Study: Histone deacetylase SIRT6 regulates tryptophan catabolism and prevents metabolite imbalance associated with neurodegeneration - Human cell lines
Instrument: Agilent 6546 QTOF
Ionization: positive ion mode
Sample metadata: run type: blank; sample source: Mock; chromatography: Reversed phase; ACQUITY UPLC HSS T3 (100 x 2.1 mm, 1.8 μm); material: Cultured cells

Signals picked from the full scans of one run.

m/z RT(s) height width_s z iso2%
337.234 789 7.6e4 5 1 -
326.377 795 1.0e5 6 1 -
299.182 805 1.0e5 6 1 -
294.227 805 8.3e4 6 1 -
414.239 811 1.2e5 5 - -
200.201 812 2.3e5 6 1 -
64.016 820 4.0e6 477 - -
262.180 820 1.1e5 5 - -
197.153 820 7.8e4 5 - -
105.042 822 9.7e4 440 - -
312.362 825 6.3e5 9 1 3
298.346 826 8.0e4 16 1 -
313.234 835 1.3e5 11 1 -
336.310 835 1.3e5 15 1 -
312.229 835 1.2e5 8 - -
267.171 835 1.0e5 6 1 -
266.211 843 1.7e5 15 1 -
243.135 843 1.3e5 14 1 -
235.169 848 1.0e5 5 - -
140.068 850 3.7e5 95 1 -
65.019 853 1.0e5 528 - -
322.237 856 1.0e5 5 - -
277.179 865 7.9e4 5 - -
219.174 871 2.1e5 5 1 -
281.172 873 1.7e6 6 1 2
259.190 873 8.9e5 6 1 -
304.248 873 6.1e5 6 1 -
213.148 873 1.7e5 6 - -
90.976 874 7.6e4 119 - -
406.279 879 2.0e5 5 1 -
383.203 879 1.8e5 5 1 -
790.558 881 2.5e5 192 1 -
144.982 883 5.8e5 143 1 46
324.216 883 2.0e5 8 1 -
279.159 883 2.0e5 6 1 -
124.087 883 1.8e5 129 - -
732.552 883 1.8e5 6 1 15
758.568 883 1.6e5 5 1 24
813.683 883 1.2e5 6 1 28
782.495 883 1.1e5 138 1 -
812.540 883 1.0e5 78 1 17
716.521 883 8.6e4 89 1 -
60.044 884 4.6e5 311 - -
301.140 884 1.7e5 8 1 -
270.242 891 1.2e5 8 1 -
448.290 918 6.7e5 6 1 5
425.214 918 4.1e5 6 1 -
403.232 918 1.1e5 6 - -
915.760 921 1.4e5 159 1 -
688.519 925 1.3e5 13 1 -
644.493 929 2.5e5 11 1 9
600.467 932 3.9e5 11 1 8
889.745 932 9.4e4 158 - -
605.422 932 8.8e4 11 1 9
628.498 932 7.8e4 13 1 -
556.441 934 5.6e5 13 1 8
561.396 934 1.4e5 11 1 -
584.472 934 1.3e5 13 1 9
512.415 937 7.6e5 13 1 7
540.446 937 2.2e5 13 1 7
517.370 937 1.8e5 13 1 7
468.389 939 8.3e5 11 1 5
496.420 939 4.5e5 11 1 6
473.344 939 3.2e5 11 1 6
424.363 940 6.9e5 13 1 5
429.318 940 5.8e5 11 1 4
452.394 940 5.8e5 11 1 5
408.368 942 6.9e5 13 1 4
380.336 942 4.8e5 11 1 4
385.292 942 3.0e5 13 1 4
656.225 948 2.4e5 8 1 43
628.193 948 1.1e5 8 1 43
364.341 953 6.1e5 5 1 3
341.265 953 2.4e5 6 1 -
336.310 953 2.0e5 8 1 -
297.239 953 1.4e5 5 1 -
320.315 953 8.6e4 6 1 -
708.510 955 2.3e5 64 - -
682.362 958 1.0e5 5 - -
709.513 962 1.2e5 65 - -
702.534 965 1.8e5 15 1 11
658.509 968 3.4e5 16 1 9
614.482 970 5.1e5 16 1 8
440.373 972 5.0e5 6 1 5
412.341 972 1.9e5 6 1 -
484.399 972 1.4e5 6 1 -
417.297 972 1.4e5 6 1 5
396.346 972 1.1e5 6 1 -
456.367 972 9.2e4 8 1 -
570.456 973 6.9e5 16 1 8
373.270 973 1.1e5 8 1 -
368.315 973 1.0e5 8 1 -
526.430 975 9.2e5 15 1 -
482.404 977 1.0e6 15 1 -
510.435 977 5.7e5 16 - -
487.359 977 3.4e5 16 - -
422.383 978 9.4e5 16 1 5
438.378 978 9.2e5 16 1 -
466.409 978 7.5e5 16 1 6
394.352 978 6.1e5 16 1 4
